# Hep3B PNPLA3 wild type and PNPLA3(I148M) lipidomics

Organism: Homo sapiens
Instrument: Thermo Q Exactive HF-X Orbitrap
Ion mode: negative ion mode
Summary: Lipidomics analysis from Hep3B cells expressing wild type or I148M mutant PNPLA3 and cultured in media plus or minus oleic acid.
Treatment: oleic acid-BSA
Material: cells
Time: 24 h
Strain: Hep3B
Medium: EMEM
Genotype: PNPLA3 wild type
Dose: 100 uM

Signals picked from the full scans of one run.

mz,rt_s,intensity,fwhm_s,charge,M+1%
709.5440,914,8.8e5,6,1,43
1286.0731,914,6.6e5,5,1,89
316.9477,914,6.4e5,10,-,-
495.4783,914,4.3e5,11,-,-
655.5078,914,4.1e5,8,1,46
384.9353,914,7.7e5,13,-,-
689.5363,915,8.4e5,4,1,45
1016.7257,915,5.1e5,6,1,57
796.5868,916,6.1e5,8,-,-
758.5709,917,5.4e5,15,1,46
822.6033,919,4.5e5,18,1,57
728.5607,920,4.0e5,10,1,52
870.6688,921,6.5e5,6,1,62
817.6451,925,1.2e6,22,1,55
778.5762,928,1.4e6,8,1,54
1178.7784,928,8.1e5,7,1,69
990.7101,929,4.4e5,7,1,65
732.5767,930,2.8e6,7,1,49
664.5890,930,2.6e6,7,1,45
1263.8303,930,8.6e5,6,1,71
890.6398,932,6.4e5,7,1,53
226.9782,934,5.4e5,23,-,-
638.5733,935,2.7e6,6,1,44
706.5608,935,2.4e6,7,1,45
843.6603,937,1.9e6,13,1,53
707.5950,939,7.7e5,6,1,49
872.6165,939,4.0e5,6,1,50
680.5759,940,9.6e5,6,1,43
1016.7254,940,4.2e5,6,1,51
690.6043,941,2.6e7,5,1,48
758.5918,941,1.5e7,7,1,49
644.5983,941,1.4e6,5,1,38
854.6729,943,4.7e6,6,1,57
922.6603,943,9.6e5,5,1,50
638.5729,944,3.6e6,5,1,43
706.5605,944,2.5e6,5,1,44
713.6202,944,1.2e6,11,1,53
857.6757,945,4.8e7,13,1,55
813.5979,945,2.3e6,13,1,51
745.6104,945,2.0e6,25,1,49
993.6504,945,8.8e5,14,1,63
781.6079,945,7.7e5,12,1,48
730.6184,945,6.2e5,31,1,28
1670.3519,945,4.9e5,11,1,120
925.6629,945,3.9e6,14,1,55
797.6558,945,1.8e6,13,1,49
793.6289,945,1.0e6,13,1,54
725.6415,945,1.0e6,20,1,57
987.6332,945,5.3e5,13,1,55
797.6030,947,1.2e6,48,-,-
772.5865,949,5.0e6,7,1,50
798.6028,949,4.2e6,9,1,48
664.5887,953,9.5e6,5,1,43
732.5763,953,5.4e6,6,1,51
1166.7780,953,1.1e6,6,1,71
618.5824,953,6.0e5,5,1,49
828.6575,954,3.1e6,6,1,55
896.6440,954,5.5e5,6,1,53
848.6168,958,1.9e6,7,1,52
860.6386,958,1.2e6,28,1,55
831.6603,962,1.3e7,18,1,52
886.6545,962,1.0e6,19,1,59
771.6366,962,5.5e5,19,1,46
899.6473,962,1.2e6,19,1,52
778.6161,964,4.3e5,6,1,49
678.6043,968,4.6e6,6,1,47
746.5901,968,4.2e6,6,1,48
1383.8721,968,1.3e6,6,1,78
705.5765,968,5.6e5,12,1,45
637.5890,969,5.6e5,11,1,42
822.6024,970,2.8e6,7,1,52
854.6730,970,6.9e5,7,1,61
1196.7886,971,6.3e5,6,1,68
1206.8097,973,5.1e5,6,1,75
859.6878,979,3.1e6,13,1,45
652.5889,980,1.1e6,10,1,46
720.5764,980,1.1e6,8,1,44
1180.7939,988,4.8e6,5,1,67
1248.7806,988,7.6e5,5,1,68
746.6150,988,6.0e5,19,1,26
384.9353,988,4.6e5,17,-,-
693.5685,988,4.6e5,5,1,41
692.6200,990,1.1e6,5,1,46
842.6729,991,9.2e5,6,1,54
678.6044,992,2.7e6,5,1,49
746.5907,992,8.2e5,5,1,48
871.6914,992,5.4e5,23,-,-
692.6201,1002,4.8e7,5,1,48
760.6075,1002,2.4e7,6,1,48
682.5913,1002,2.6e6,6,1,49
646.6140,1002,2.5e6,5,1,47
709.6104,1002,1.9e6,6,1,47
676.6249,1002,1.4e6,5,1,44
744.6128,1002,5.0e5,6,-,-
806.5999,1003,1.0e6,8,1,56
1018.7417,1003,6.1e5,6,1,71
845.6756,1006,4.3e6,17,1,52
1011.8712,1006,6.4e5,6,1,63
913.6630,1006,4.4e5,18,1,54
872.6850,1007,5.2e5,6,1,50
1079.8583,1007,4.1e5,7,1,78
882.7043,1010,5.1e5,6,1,55
650.6096,1011,9.2e5,5,1,48
718.5973,1011,5.9e5,6,1,48
666.6046,1013,1.1e7,6,1,48
734.5922,1013,8.3e6,6,1,48
656.5758,1013,1.3e6,6,1,47
683.5946,1013,9.4e5,6,1,38
620.5987,1013,6.8e5,5,1,42
780.5820,1013,4.8e5,6,1,48
718.6361,1013,4.8e5,7,1,56
786.6248,1014,4.1e5,7,1,49
826.6338,1018,1.6e6,7,1,54
856.6887,1024,5.2e6,6,1,53
924.6760,1024,9.9e5,6,1,67
692.6202,1027,1.4e7,5,1,49
760.6077,1027,1.0e7,5,1,48
885.7070,1027,1.6e6,17,1,58
682.5914,1027,1.3e6,5,1,51
709.6109,1027,8.6e5,5,1,48
646.6142,1027,7.5e5,5,1,40
806.5977,1027,5.3e5,5,1,61
800.6177,1029,1.1e6,7,1,49
774.6232,1033,6.4e5,5,1,46
706.6358,1033,6.4e5,7,1,52
850.6331,1037,1.5e6,6,1,56
914.6861,1037,4.7e5,16,1,58
799.6679,1039,5.4e5,15,1,43
927.6786,1040,1.4e6,16,1,59
859.6913,1041,1.4e7,16,1,55
1011.8711,1041,1.1e6,7,1,74
1079.8583,1041,7.8e5,7,1,70
995.6659,1041,4.7e5,17,1,58
800.6176,1041,6.6e5,7,1,54
680.6199,1045,5.0e6,7,1,50
748.6074,1045,3.7e6,6,1,47
1310.1204,1049,4.0e5,5,1,84
678.6407,1055,5.6e5,4,1,42
720.6512,1061,1.9e6,6,1,48
788.6390,1061,1.5e6,6,1,49
652.6251,1063,4.4e5,5,1,42
1011.7639,1069,4.4e5,9,1,71
1037.7794,1070,9.9e5,7,1,71
694.6358,1073,2.6e7,5,1,49
762.6234,1073,1.3e7,5,1,47
678.6408,1073,1.4e6,6,1,45
648.6300,1073,1.2e6,5,1,46
808.6134,1073,8.6e5,6,1,48
684.6070,1074,2.2e6,6,1,45
711.6261,1074,1.2e6,6,1,45
828.6494,1084,1.0e6,6,1,50
1369.9170,1092,5.5e5,8,1,84
1395.9325,1098,1.1e6,8,1,88
708.6517,1100,5.6e5,6,1,58
1421.9484,1106,1.2e6,8,1,87
1447.9638,1112,5.8e5,9,1,92
680.6564,1115,6.9e5,5,1,42
1371.9320,1118,5.1e5,11,1,83
722.6671,1120,5.6e5,7,1,47
1397.9477,1123,1.7e6,10,1,87
746.6136,1128,6.6e5,217,1,29
1423.9638,1129,2.7e6,9,1,88
1445.9457,1129,4.9e5,9,1,83
1449.9792,1134,1.5e6,10,1,94
1399.9632,1148,1.2e6,12,1,81
848.7713,1148,6.4e5,5,1,52
1425.9792,1151,2.8e6,11,1,86
1447.9613,1151,4.8e5,11,1,97
1473.9769,1155,4.0e5,11,1,89
1451.9950,1156,2.3e6,10,1,86
520.9098,1165,7.3e5,11,1,11
1401.9783,1173,4.5e5,13,1,79
1427.9942,1175,1.4e6,13,1,86
1454.0097,1177,1.6e6,11,1,87
527.4666,1177,4.0e5,92,-,-
228.9054,1178,5.6e5,126,-,-
226.9781,1180,1.7e6,39,-,-
271.0159,1180,9.6e5,36,1,7
310.9308,1183,5.0e5,14,-,-
248.9601,1184,3.7e7,35,1,5
232.9862,1185,5.2e5,36,-,-
520.9097,1190,1.9e6,28,1,11
368.9613,1190,5.6e5,32,1,9
1430.0098,1197,5.4e5,11,1,79
1456.0254,1198,9.5e5,10,1,81
384.9351,1208,3.0e6,33,1,8
264.9342,1210,6.5e5,8,1,5
901.7502,1214,2.7e6,6,1,63
875.7347,1214,1.4e6,6,1,56
927.7659,1217,7.6e5,5,1,66
384.9352,1223,3.5e6,19,1,7
316.9476,1228,1.1e6,25,1,8
264.9342,1228,6.6e5,23,1,6
310.9309,1228,4.2e5,22,-,-
248.9601,1229,3.8e7,22,1,5
520.9097,1232,2.4e6,18,1,9
368.9613,1233,6.0e5,19,-,-
248.9725,1238,4.4e5,5,-,-
929.7816,1241,5.5e6,5,1,66
903.7659,1244,3.9e6,4,1,59
